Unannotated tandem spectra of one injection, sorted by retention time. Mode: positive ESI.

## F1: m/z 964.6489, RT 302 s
557.365 3
556.362 6
540.358 3
539.356 17
538.353 45
530.345 5
522.350 8
521.347 38
520.343 100
340.274 5
339.271 25
321.260 9
264.126 3
201.167 3
183.087 3
182.083 36
165.056 4
136.076 4

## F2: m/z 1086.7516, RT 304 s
602.382 20
601.382 46
580.404 23
579.402 71
578.346 10
562.392 29
561.391 91
544.382 38
543.380 100
532.349 9
531.345 37
530.345 71
516.358 11
515.348 25
498.341 28
497.337 78
339.272 13
205.120 12

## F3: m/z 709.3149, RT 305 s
709.316 100
692.301 1
691.307 2
591.293 2
578.357 1
550.261 2
519.301 2
518.294 4
498.350 1
497.330 1
485.306 2
484.299 4
355.254 1
336.039 2
335.038 10
248.003 4
214.020 2
110.023 3

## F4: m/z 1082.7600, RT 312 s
595.425 5
594.419 30
593.415 84
577.412 5
576.408 31
575.405 89
559.403 7
558.398 33
557.396 100
530.365 4
529.365 9
512.355 18
511.355 46
472.346 5
454.335 5
339.272 6
219.137 9
84.079 3

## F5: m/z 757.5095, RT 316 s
544.373 2
529.302 4
528.299 8
514.342 5
513.339 29
512.335 100
490.357 3
473.346 3
472.343 10
455.337 7
454.334 14

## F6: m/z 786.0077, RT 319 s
525.345 3
524.342 9
522.380 5
508.333 6
507.335 17
506.331 50
504.369 8
490.321 9
489.324 32
488.321 100
487.362 8
486.359 21
468.349 6
340.274 6
339.271 22
321.260 8
150.060 21
132.102 6

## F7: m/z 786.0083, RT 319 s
524.341 7
522.379 4
508.334 5
507.335 17
506.331 47
504.370 8
490.323 10
489.324 35
488.321 100
487.363 8
486.359 24
468.350 8
340.275 6
339.271 25
321.260 9
150.059 24
132.103 8
104.053 4

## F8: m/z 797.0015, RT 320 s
548.329 10
547.324 29
546.323 100
545.362 29
544.362 97
507.332 12
506.329 27
504.371 6
490.324 7
489.325 22
488.320 75
487.364 7
486.358 20
468.343 6
340.275 6
339.273 15
321.263 8
150.059 19

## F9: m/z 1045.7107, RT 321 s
546.322 7
544.361 6
524.342 8
522.379 9
507.333 16
506.330 48
505.373 7
504.369 20
490.324 8
489.324 26
488.320 100
487.363 21
486.360 61
468.348 14
339.271 18
321.260 6
150.059 19
132.103 17

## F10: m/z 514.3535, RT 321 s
514.351 100
512.335 12
496.338 1
397.289 1
396.290 2
339.269 1
140.068 4

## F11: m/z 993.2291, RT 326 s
808.580 3
807.577 6
785.594 2
600.435 3
600.332 2
417.291 3
416.289 23
415.284 98
397.273 2
376.297 3
375.293 9
359.286 4
358.285 28
357.282 100
339.270 2

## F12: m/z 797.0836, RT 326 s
433.287 3
417.291 4
416.288 26
415.283 98
397.272 2
375.294 3
359.289 5
358.284 22
357.282 100
339.270 5
161.137 3

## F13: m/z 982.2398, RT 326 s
785.593 3
474.359 2
456.348 3
376.297 3
375.291 11
359.289 3
358.285 25
357.281 100
339.271 3

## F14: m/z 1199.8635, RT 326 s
808.574 3
807.570 6
612.437 2
611.932 6
611.429 10
417.291 4
416.288 27
415.284 100
357.282 4

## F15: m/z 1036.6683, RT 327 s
644.380 7
627.373 11
626.370 29
610.364 10
609.363 34
608.358 100
514.353 10
474.362 4
457.350 4
358.286 6
357.282 17
352.145 4
340.274 8
339.272 28
321.261 8
271.103 6
270.101 44
224.093 7

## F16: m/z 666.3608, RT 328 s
666.360 100
648.350 1
573.347 1
569.656 1
547.326 1
402.196 1
357.285 3
339.262 2
321.328 1
319.250 1
293.085 5
292.084 17
246.076 1
241.075 1
227.105 5
207.140 1
183.079 2
136.076 3

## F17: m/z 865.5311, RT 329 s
862.387 8
537.330 10
536.334 9
530.323 8
476.244 14
475.236 34
474.252 36
473.243 100
450.251 9
449.266 30
416.283 13
415.285 27
358.288 8
357.280 22
181.133 8
163.147 9
82.943 39
80.946 82

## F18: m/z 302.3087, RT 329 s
302.307 100
284.308 9
262.749 7
258.282 8
250.149 9
225.164 10
185.100 9
161.136 12
153.077 7
152.075 20
147.120 8
127.072 8
124.007 8
123.079 8
120.075 11
106.086 18
79.050 8
77.038 11

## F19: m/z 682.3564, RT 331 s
682.351 100
664.350 5
636.309 6
625.270 5
621.322 5
565.340 9
564.331 9
546.319 5
495.216 6
462.285 5
379.194 4
357.284 5
340.663 5
271.044 4
234.063 5
219.141 4
189.081 6
131.086 5

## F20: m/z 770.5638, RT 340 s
530.374 6
529.370 35
528.368 100
506.386 2
504.347 2
489.377 10
488.375 22
472.372 3
471.367 18
470.365 55
339.271 10
321.260 3
132.103 8

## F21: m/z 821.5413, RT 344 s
564.357 7
563.354 42
562.351 100
540.370 3
523.362 8
522.358 27
506.353 3
505.350 20
504.348 51
340.276 4
339.270 6
321.262 3
166.088 9
120.081 4

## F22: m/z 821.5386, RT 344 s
564.357 8
563.354 43
562.352 100
540.370 4
528.364 3
523.366 10
522.358 23
506.350 5
505.353 25
504.348 60
357.278 2
340.277 4
339.268 12
321.262 5
215.183 2
166.088 11

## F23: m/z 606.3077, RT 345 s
606.307 100
603.373 2
550.365 2
489.288 3
488.285 7
458.215 2
431.284 5
414.281 3
413.267 4
339.265 2
228.105 3
216.034 9
215.185 1
205.079 2
201.165 2
200.956 2
192.148 2
163.114 1

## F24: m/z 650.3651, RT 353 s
650.367 100
584.339 4
573.348 2
566.331 2
486.739 2
399.322 2
383.248 2
356.770 2
291.162 2
276.087 17
224.974 2
224.070 2
216.151 2
159.117 2
158.911 2
133.032 2
116.069 3
83.083 2

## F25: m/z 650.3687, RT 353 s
650.367 100
585.339 6
578.778 4
534.314 11
454.753 5
437.198 5
404.810 4
393.262 4
387.260 4
341.271 5
331.802 5
276.086 37
255.117 5
232.063 4
231.068 17
196.868 4
162.053 4
99.985 4

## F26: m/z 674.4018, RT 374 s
674.403 19
585.371 27
584.372 38
583.374 65
583.297 7
582.348 9
582.319 7
567.363 8
566.367 16
551.373 9
550.346 9
229.101 10
228.100 100
200.953 13
183.098 8
182.093 88
173.132 8
156.076 14

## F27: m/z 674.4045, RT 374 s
674.405 36
585.369 24
584.374 88
583.608 7
583.373 54
567.377 17
566.362 8
565.356 9
321.261 11
299.267 7
247.770 7
229.103 12
228.102 100
182.091 21
157.075 7
140.961 7
138.103 11
83.063 6

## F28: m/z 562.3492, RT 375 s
562.349 100
546.345 3
544.348 3
469.303 2
447.106 3
396.285 5
343.092 3
339.265 3
320.247 4
313.077 3
264.893 3
230.091 3
227.183 3
188.073 21
159.093 3
150.060 2
107.083 4
86.097 3

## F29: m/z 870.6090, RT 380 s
799.570 17
798.566 27
478.317 34
461.302 18
460.310 60
445.321 15
444.312 33
443.303 33
442.296 100
426.300 21
355.268 17
340.277 22
339.271 90
337.258 14
322.265 15
321.258 27
319.248 16
106.051 17

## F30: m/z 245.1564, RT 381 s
245.156 21
227.144 19
212.124 17
199.116 13
185.099 35
184.088 10
177.093 100
176.086 14
171.083 28
163.080 9
162.069 51
161.094 17
161.061 22
159.082 35
149.098 12
144.057 17
121.063 11
81.069 11

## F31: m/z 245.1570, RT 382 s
245.157 16
227.141 7
199.116 18
198.109 9
185.095 6
184.090 13
179.098 10
177.092 100
172.090 8
171.080 24
163.074 7
162.069 29
161.098 16
160.083 9
159.084 34
147.081 11
146.069 9
121.063 15

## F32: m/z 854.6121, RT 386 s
801.586 12
800.580 17
784.583 5
783.574 14
782.567 28
462.323 15
446.328 8
445.316 30
444.313 93
426.303 61
357.284 7
340.274 29
339.271 100
321.260 40
239.181 5
161.134 6
149.135 6
142.053 6

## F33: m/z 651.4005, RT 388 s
544.367 7
543.358 13
340.265 7
339.273 25
321.259 17
213.163 6
211.154 5
206.102 12
205.100 100
199.150 7
189.076 15
188.072 84
183.122 6
175.113 5
160.097 7
159.091 33
144.083 5
135.117 5

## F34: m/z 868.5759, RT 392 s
814.541 21
797.542 11
796.532 17
476.341 11
461.290 15
460.289 36
459.331 12
458.329 41
458.275 27
442.281 13
440.319 13
440.261 10
340.274 17
339.270 100
338.258 13
337.255 55
321.261 26
161.134 10

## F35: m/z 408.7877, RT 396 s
407.283 48
406.285 39
301.073 100
238.177 40
232.054 36
225.043 72
215.185 37
204.190 36
203.146 45
182.048 48
165.098 54
149.128 65
135.080 39
133.101 36
109.101 33
107.084 34
86.096 34
76.020 33

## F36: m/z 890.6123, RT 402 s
890.610 100
859.684 8
841.666 12
823.630 7
815.542 10
650.319 7
557.381 9
503.395 7
502.323 7
498.322 7
485.359 8
460.292 10
431.088 6
355.071 29
340.279 8
339.272 23
338.257 7
321.253 6

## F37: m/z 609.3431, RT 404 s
609.339 100
607.328 24
462.307 6
421.238 7
371.091 7
340.784 7
329.243 8
327.242 8
315.167 7
294.137 7
283.271 14
238.121 7
226.056 7
225.052 7
219.174 9
217.204 7
155.045 7
150.137 7

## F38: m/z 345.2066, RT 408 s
345.204 52
289.144 9
249.079 9
233.079 7
232.064 9
231.064 50
219.178 9
219.105 13
217.087 29
216.928 6
201.091 65
179.036 13
163.040 7
162.031 10
161.022 100
133.106 6
93.033 8
91.054 6

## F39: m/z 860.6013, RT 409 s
860.599 100
858.587 8
858.195 10
857.203 12
806.449 10
805.450 15
788.441 12
787.427 13
661.197 8
533.197 8
471.302 8
468.303 11
456.349 9
355.261 7
344.136 12
310.141 12
195.097 7
81.069 9

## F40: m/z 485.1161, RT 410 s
485.109 100
482.307 7
427.217 8
425.227 6
409.115 6
312.158 6
311.292 7
301.059 6
284.263 7
283.273 8
256.261 13
248.089 7
228.237 17
177.127 7
177.086 6
175.159 6
123.041 9
80.022 7

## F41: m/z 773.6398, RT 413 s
756.630 6
755.627 16
739.636 11
738.625 38
737.617 69
472.359 12
471.359 59
408.325 18
400.365 20
399.360 100
382.349 8
381.350 25
340.274 13
339.271 19
336.330 7
321.260 18
297.225 6
115.087 26

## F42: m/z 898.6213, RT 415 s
880.619 7
507.334 10
506.331 32
490.322 11
489.323 32
488.376 5
488.318 100
471.371 6
470.362 8
357.283 15
340.277 4
339.272 24
321.261 7
201.165 5
175.150 6
150.060 50
133.034 7
132.104 11

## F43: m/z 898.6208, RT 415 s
824.641 6
506.331 27
490.320 13
489.325 23
488.321 100
486.367 5
458.329 8
358.284 9
357.284 26
340.277 13
339.270 31
322.261 8
321.261 7
201.163 5
151.066 5
150.060 83
104.053 23
86.096 7

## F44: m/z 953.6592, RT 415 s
936.647 3
917.625 6
817.604 5
562.373 16
561.367 28
545.360 7
544.363 32
543.359 100
515.368 4
340.267 4
339.273 16
322.259 4
321.258 3
206.101 12
205.101 47
188.073 26
163.147 3
159.094 4

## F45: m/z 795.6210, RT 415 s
795.619 100
793.443 2
792.660 3
791.600 2
791.259 2
659.742 3
503.388 2
388.863 2
311.190 2
291.157 2
277.175 3
267.129 3
207.152 2
201.059 2
137.138 2
121.025 4
95.086 2
87.974 2

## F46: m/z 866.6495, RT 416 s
475.362 12
474.357 19
473.344 15
472.345 48
460.290 12
458.345 11
457.351 25
456.347 100
455.341 32
454.334 83
357.281 11
339.271 32
321.258 17
201.170 10
176.154 7
161.132 7
118.086 35
116.070 12

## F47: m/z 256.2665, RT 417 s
256.267 100
200.197 5
199.974 4
158.152 4
151.141 5
139.029 5
136.081 4
121.099 5
109.098 4
102.089 14
100.077 4
99.043 5
94.073 6
93.068 5
88.075 11
86.097 4
83.084 4
83.048 10

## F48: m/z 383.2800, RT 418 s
383.284 100
381.149 8
365.156 7
341.190 13
323.144 7
237.117 9
211.107 8
193.043 9
191.032 7
184.895 10
179.073 6
172.984 11
163.115 16
121.068 8
111.082 7
90.978 9
83.083 11
76.020 6

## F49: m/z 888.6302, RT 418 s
888.631 100
886.617 33
753.574 4
696.333 5
576.403 7
496.340 8
495.328 7
492.301 5
485.369 5
427.244 4
360.037 6
357.146 5
355.077 12
341.020 6
321.254 4
299.289 6
285.014 4
121.060 5

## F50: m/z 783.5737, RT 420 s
752.638 7
751.641 15
485.380 7
422.336 6
413.372 10
374.285 10
373.277 49
358.283 16
357.282 50
356.271 26
355.264 100
339.270 6
338.259 7
337.254 8
247.170 6
159.120 13
147.115 7
84.079 11

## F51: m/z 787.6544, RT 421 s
769.650 35
753.651 20
752.642 61
751.638 100
486.377 27
485.377 74
423.348 17
422.344 37
413.378 80
373.277 43
357.279 55
356.266 40
355.267 59
339.273 37
321.259 15
147.116 21
129.103 17
84.080 32

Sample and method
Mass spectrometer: maXis
Run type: standard
Method: maXis Q-ToF LC-MS/MS
Material: synthetic conjugated bile acid mixture (bile acids CA, CDCA, DCA, HDCA, UDCA, muricholic acids with amino acids)
Data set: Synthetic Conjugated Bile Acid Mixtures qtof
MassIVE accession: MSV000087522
